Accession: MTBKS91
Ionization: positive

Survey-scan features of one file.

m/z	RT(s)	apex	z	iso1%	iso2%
375.103	99	4.7e4	-	-	-
119.049	99	3.1e4	-	-	-
307.186	100	1.6e5	-	-	-
233.113	100	1.0e5	-	-	-
200.055	100	9.7e4	-	-	-
413.059	100	7.9e4	-	-	-
294.154	100	5.4e4	-	-	-
363.176	100	4.3e4	-	-	-
404.040	100	4.1e4	-	-	-
397.109	100	4.0e4	-	-	-
596.067	100	3.9e4	-	-	-
384.223	100	3.6e4	-	-	-
579.261	100	3.6e4	-	-	-
249.055	100	3.5e4	-	-	-
176.037	102	1.4e5	-	-	-
182.077	102	1.2e5	-	-	-
210.037	102	1.0e5	-	-	-
232.081	102	8.1e4	-	-	-
142.050	102	6.4e4	-	-	-
579.331	102	4.6e4	-	-	-
526.203	102	3.3e4	-	-	-
425.213	102	3.1e4	-	-	-
206.102	103	2.4e5	-	-	-
148.079	103	1.6e5	-	-	-
410.159	103	1.5e5	-	-	-
366.133	103	1.4e5	-	-	-
237.087	103	8.0e4	-	-	-
214.071	103	7.8e4	-	-	-
310.059	103	7.1e4	-	-	-
323.055	103	4.7e4	-	-	-
338.144	103	3.8e4	-	-	-
406.116	103	3.8e4	-	-	-
426.009	103	3.6e4	-	-	-
217.154	103	3.4e4	-	-	-
164.074	103	3.0e4	-	-	-
342.139	103	2.9e4	-	-	-
475.192	103	2.9e4	-	-	-
294.118	104	3.6e5	1	9	-
136.061	104	3.0e5	-	-	-
241.154	104	1.4e5	-	-	-
139.050	104	8.8e4	-	-	-
276.108	104	8.7e4	-	-	-
397.056	104	8.3e4	-	-	-
262.998	104	8.3e4	-	-	-
166.072	104	7.4e4	-	-	-
579.418	104	4.8e4	-	-	-
346.054	104	3.9e4	-	-	-
300.108	104	3.8e4	-	-	-
136.507	104	3.4e4	-	-	-
531.183	104	3.0e4	-	-	-
206.026	106	5.1e4	-	-	-
579.379	106	5.1e4	-	-	-
203.139	106	4.5e4	-	-	-
259.074	106	3.5e4	-	-	-
291.951	106	3.1e4	-	-	-
455.152	107	2.6e5	1	15	-
268.086	107	1.8e5	1	13	-
197.845	107	9.2e4	-	-	-
579.505	107	8.2e4	-	-	-
121.120	107	7.9e4	-	-	-
188.866	107	7.5e4	-	-	-
579.480	107	7.3e4	-	-	-
268.064	107	7.1e4	-	-	-
212.092	107	5.9e4	-	-	-
197.839	107	5.4e4	-	-	-
579.533	107	5.4e4	-	-	-
326.566	107	4.9e4	-	-	-
188.831	107	4.7e4	-	-	-
188.895	107	4.5e4	-	-	-
472.245	107	4.4e4	-	-	-
579.430	107	4.3e4	-	-	-
287.980	107	3.8e4	-	-	-
164.063	107	3.8e4	-	-	-
729.258	107	3.4e4	-	-	-
579.566	107	3.3e4	-	-	-
188.823	107	3.3e4	-	-	-
268.112	108	3.4e5	1	8	-
268.092	108	2.6e5	1	9	-
356.137	108	2.3e5	-	-	-
208.100	108	1.5e5	-	-	-
460.131	108	1.1e5	-	-	-
615.167	108	1.0e5	-	-	-
268.135	108	7.4e4	-	-	-
561.215	108	7.0e4	-	-	-
268.055	108	6.9e4	-	-	-
268.154	108	6.5e4	-	-	-
188.899	108	3.2e4	-	-	-
189.123	110	8.1e4	-	-	-
579.578	110	5.4e4	-	-	-
535.201	110	4.9e4	-	-	-
268.614	110	4.7e4	-	-	-
186.076	110	4.1e4	-	-	-
200.074	110	3.9e4	-	-	-
579.389	110	3.7e4	-	-	-
370.153	111	2.4e5	1	15	-
633.168	111	9.4e4	-	-	-
658.381	111	7.6e4	1	42	-
457.168	111	5.0e4	-	-	-
197.847	111	4.7e4	-	-	-
579.369	111	4.6e4	-	-	-
380.112	111	4.2e4	-	-	-
175.024	113	7.8e4	-	-	-
579.318	113	5.0e4	-	-	-
357.140	113	3.8e4	-	-	-
188.840	113	3.5e4	-	-	-
137.059	113	3.4e4	-	-	-
595.222	113	3.4e4	-	-	-
288.065	113	3.0e4	-	-	-
268.094	114	2.8e5	1	10	-
195.087	114	2.6e5	-	-	-
328.125	114	1.6e5	-	-	-
221.092	114	1.0e5	-	-	-
190.071	114	8.1e4	-	-	-
267.097	114	7.3e4	-	-	-
579.280	114	4.0e4	-	-	-
245.006	114	3.7e4	-	-	-
164.092	114	2.9e4	-	-	-
362.086	116	3.1e5	1	14	-
551.196	116	1.7e5	1	21	-
229.154	116	7.9e4	-	-	-
135.101	116	6.4e4	-	-	-
165.054	116	6.4e4	-	-	-
579.192	116	4.3e4	-	-	-
579.178	116	3.6e4	-	-	-
297.040	116	3.0e4	-	-	-
270.154	119	6.6e4	-	-	-
268.120	119	5.0e4	-	-	-
203.081	119	3.0e4	-	-	-
253.128	120	1.4e5	-	-	-
162.058	120	1.1e5	-	-	-
251.034	120	9.8e4	-	-	-
119.107	120	7.5e4	-	-	-
149.081	120	5.3e4	-	-	-
171.101	120	3.8e4	-	-	-
356.156	120	3.3e4	-	-	-
336.122	120	3.1e4	-	-	-
328.160	122	9.3e4	-	-	-
286.092	122	7.5e4	-	-	-
203.052	122	3.4e4	-	-	-
311.133	122	2.9e4	-	-	-
177.102	123	3.2e5	-	-	-
284.134	123	1.1e5	1	17	-
339.059	123	9.4e4	-	-	-
130.526	123	6.8e4	-	-	-
151.096	123	4.9e4	-	-	-
183.076	123	3.6e4	-	-	-
202.071	123	3.0e4	-	-	-
198.097	125	2.2e5	-	-	-
356.085	125	4.7e4	-	-	-
385.092	125	4.3e4	-	-	-
579.154	125	4.1e4	3	94	-
105.055	125	3.8e4	-	-	-
227.031	125	3.2e4	-	-	-
268.099	126	5.1e4	-	-	-
226.056	126	5.0e4	-	-	-
151.039	126	4.1e4	-	-	-
187.096	126	3.1e4	-	-	-
579.411	126	3.0e4	-	-	-
285.096	128	2.2e5	-	-	-
322.055	128	7.1e4	-	-	-
267.107	128	6.9e4	-	-	-
137.046	128	6.8e4	-	-	-
153.054	128	6.6e4	-	-	-
579.520	128	4.6e4	-	-	-
622.151	128	4.2e4	-	-	-
284.081	128	3.3e4	-	-	-
579.473	128	3.2e4	-	-	-
579.624	128	2.9e4	-	-	-
284.091	129	9.1e4	-	-	-
284.110	129	5.2e4	-	-	-
579.557	129	3.5e4	-	-	-
284.093	131	2.0e5	-	-	-
284.105	131	2.0e5	-	-	-
152.059	131	6.5e4	-	-	-
269.088	131	6.2e4	-	-	-
171.065	131	2.9e4	-	-	-
116.071	133	9.3e4	-	-	-
378.081	134	1.3e5	1	17	-
284.113	134	8.8e4	-	-	-
284.087	134	8.1e4	-	-	-
284.084	134	6.4e4	-	-	-
322.149	134	4.3e4	-	-	-
315.047	134	4.2e4	-	-	-
173.117	134	3.3e4	-	-	-
277.092	136	3.6e5	1	13	-
219.134	136	4.0e4	-	-	-
478.108	136	3.9e4	-	-	-
368.137	136	3.7e4	-	-	-
345.129	136	3.2e4	-	-	-
718.242	136	3.2e4	-	-	-
579.506	136	3.0e4	-	-	-
299.073	136	3.0e4	-	-	-
460.194	138	1.8e5	1	25	-
206.102	138	1.4e5	-	-	-
174.076	138	5.6e4	-	-	-
131.070	138	5.1e4	-	-	-
306.081	138	3.7e4	-	-	-
179.070	138	3.4e4	-	-	-
197.081	138	3.0e4	-	-	-
298.149	139	2.9e5	1	11	-
101.060	139	5.5e4	-	-	-
206.066	139	4.3e4	-	-	-
319.079	139	2.9e4	-	-	-
266.232	139	2.9e4	-	-	-
453.187	141	2.8e5	1	23	-
360.129	141	7.5e4	-	-	-
197.851	141	4.6e4	-	-	-
512.197	141	3.8e4	-	-	-
579.074	141	3.8e4	-	-	-
181.071	141	3.2e4	-	-	-
113.060	141	3.1e4	-	-	-
457.218	144	1.4e5	1	23	-
302.069	144	7.4e4	-	-	-
350.171	144	6.5e4	-	-	-
282.155	144	6.1e4	-	-	-
378.139	144	4.9e4	-	-	-
579.155	144	3.0e4	-	-	-
185.002	144	2.9e4	-	-	-
348.129	146	1.1e5	1	16	-
189.039	146	1.0e5	-	-	-
233.092	146	8.9e4	-	-	-
325.113	146	6.7e4	-	-	-
365.134	146	4.2e4	-	-	-
166.050	146	4.0e4	-	-	-
109.028	146	3.1e4	-	-	-
195.087	147	2.9e5	-	-	-
360.155	147	8.6e4	1	22	-
507.197	147	5.7e4	1	32	-
245.060	147	4.8e4	-	-	-
259.129	147	4.1e4	-	-	-
578.997	147	3.9e4	-	-	-
204.065	147	3.2e4	-	-	-
452.176	149	1.5e5	-	-	-
579.271	149	5.5e4	-	-	-
207.159	149	4.1e4	-	-	-
195.123	149	2.9e4	-	-	-
408.143	150	1.3e5	1	18	-
191.081	150	1.1e5	-	-	-
225.087	150	7.5e4	-	-	-
175.087	150	3.7e4	-	-	-
276.053	150	3.1e4	-	-	-
161.073	150	3.0e4	-	-	-
611.245	152	8.6e4	1	20	-
441.223	152	5.6e4	-	-	-
369.129	152	5.2e4	-	-	-
578.987	152	3.8e4	-	-	-
193.097	152	3.7e4	-	-	-
314.091	152	3.2e4	-	-	-
353.197	154	1.2e5	1	20	-
501.208	154	8.7e4	-	-	-
178.099	154	7.0e4	-	-	-
177.107	154	6.8e4	-	-	-
567.379	154	6.6e4	1	34	-
357.165	154	6.0e4	-	-	-
473.213	154	6.0e4	1	31	-
160.079	154	5.9e4	-	-	-
160.071	154	5.9e4	-	-	-
197.081	154	3.8e4	-	-	-
579.256	154	3.6e4	-	-	-
130.008	154	3.5e4	-	-	-
579.235	154	3.4e4	-	-	-
177.095	154	3.3e4	-	-	-
206.084	155	1.0e5	-	-	-
177.099	155	7.7e4	-	-	-
579.287	155	5.0e4	-	-	-
540.612	155	3.3e4	-	-	-
171.029	155	3.1e4	-	-	-
169.133	157	2.3e5	-	-	-
189.039	157	2.0e5	-	-	-
245.006	157	1.0e5	-	-	-
177.105	157	8.8e4	-	-	-
160.078	157	7.2e4	-	-	-
297.118	157	4.3e4	-	-	-
579.309	157	3.1e4	-	-	-
314.144	158	1.3e5	1	12	-
160.072	158	8.6e4	-	-	-
277.013	158	5.4e4	-	-	-
356.183	158	4.6e4	-	-	-
135.065	158	3.6e4	-	-	-
579.407	158	3.3e4	-	-	-
143.034	160	1.4e5	-	-	-
161.044	160	1.4e5	-	-	-
113.132	160	1.2e5	-	-	-
134.987	160	1.1e5	-	-	-
229.032	160	8.8e4	-	-	-
342.139	160	8.6e4	-	-	-
105.091	160	6.4e4	-	-	-
197.849	160	5.6e4	-	-	-
579.170	160	5.5e4	-	-	-
337.071	160	3.3e4	-	-	-
195.087	161	2.8e5	-	-	-
191.073	161	1.2e5	-	-	-
180.088	161	9.9e4	-	-	-
155.143	161	3.3e4	-	-	-
197.158	161	3.2e4	-	-	-
436.342	161	3.1e4	-	-	-
411.071	161	3.1e4	-	-	-
138.091	164	1.1e5	-	-	-
103.054	166	1.0e5	-	-	-
579.197	166	4.4e4	-	-	-
579.224	166	4.2e4	-	-	-
342.181	166	3.9e4	-	-	-
462.197	167	1.7e5	1	28	-
490.192	167	1.1e5	-	-	-
166.033	167	5.1e4	-	-	-
166.144	167	4.3e4	-	-	-
166.180	167	4.2e4	-	-	-
416.155	167	4.0e4	-	-	-
166.063	168	1.5e5	3	18	-
166.335	168	9.2e4	-	-	-
406.128	168	8.8e4	-	-	-
166.151	168	5.2e4	-	-	-
496.181	168	5.1e4	-	-	-
166.030	168	4.4e4	-	-	-
160.097	168	3.2e4	-	-	-
579.058	170	4.1e4	-	-	-
250.038	170	3.8e4	-	-	-
579.156	170	3.5e4	-	-	-
148.076	171	1.3e5	-	-	-
358.113	171	5.7e4	-	-	-
188.852	171	5.0e4	-	-	-
188.849	171	4.6e4	-	-	-
286.092	171	4.5e4	-	-	-
579.212	171	3.9e4	-	-	-
166.321	171	3.7e4	-	-	-
166.366	171	3.5e4	-	-	-
539.131	171	3.2e4	-	-	-
132.052	171	3.1e4	-	-	-
680.033	171	2.8e4	-	-	-
167.083	172	3.6e5	1	11	-
166.335	172	1.0e5	-	-	-
165.837	172	6.8e4	3	52	-
121.078	172	6.3e4	-	-	-
579.021	172	5.4e4	-	-	-
557.367	172	4.6e4	-	-	-
661.323	172	3.8e4	-	-	-
166.312	172	3.7e4	-	-	-
166.318	172	3.5e4	-	-	-
166.301	172	3.4e4	-	-	-
197.164	172	3.4e4	-	-	-
166.584	172	2.9e4	-	-	-
346.149	174	2.1e5	-	-	-
685.281	174	6.6e4	1	43	-
326.578	174	4.5e4	-	-	-
166.328	174	4.0e4	-	-	-
414.285	174	4.0e4	-	-	-
166.346	174	3.6e4	-	-	-
328.212	174	3.1e4	-	-	-
166.317	174	3.0e4	-	-	-
103.054	175	1.8e5	-	-	-
120.074	175	8.0e4	-	-	-
120.085	175	7.5e4	-	-	-
579.185	175	5.7e4	-	-	-
579.133	175	4.9e4	-	-	-
166.304	175	4.8e4	-	-	-
166.338	175	4.2e4	-	-	-
166.294	175	3.6e4	-	-	-
401.129	175	3.5e4	-	-	-
534.191	175	2.9e4	-	-	-
131.049	177	2.3e5	-	-	-
120.084	177	1.3e5	-	-	-
120.076	177	1.1e5	-	-	-
430.207	177	8.0e4	-	-	-
150.063	177	6.5e4	-	-	-
165.839	177	6.4e4	-	-	-
188.861	177	5.2e4	-	-	-
282.055	177	4.9e4	-	-	-
579.290	177	4.8e4	-	-	-
188.875	177	4.6e4	-	-	-
107.049	177	4.5e4	-	-	-
188.889	177	3.7e4	-	-	-
166.348	177	3.6e4	-	-	-
170.066	177	3.6e4	-	-	-
120.065	177	3.4e4	-	-	-
120.092	177	3.3e4	-	-	-
147.041	177	3.2e4	-	-	-
188.899	177	3.2e4	-	-	-
579.204	177	3.0e4	-	-	-
472.245	177	3.0e4	-	-	-
261.066	177	3.0e4	-	-	-
556.363	178	1.1e5	-	-	-
120.075	178	8.5e4	-	-	-
197.848	178	6.5e4	-	-	-
579.248	178	5.0e4	-	-	-
209.092	178	5.0e4	-	-	-
579.272	178	4.0e4	-	-	-
188.841	178	3.9e4	-	-	-
536.395	178	3.7e4	-	-	-
347.153	178	3.7e4	-	-	-
579.438	178	3.6e4	-	-	-
446.202	179	1.5e5	1	17	-
355.186	179	5.8e4	-	-	-
410.217	179	3.1e4	-	-	-
131.049	182	1.2e5	-	-	-
190.107	182	9.1e4	-	-	-
579.068	182	5.0e4	-	-	-
432.223	182	4.8e4	-	-	-
579.140	182	4.2e4	-	-	-
538.127	183	1.7e5	-	-	-
209.128	183	9.4e4	-	-	-
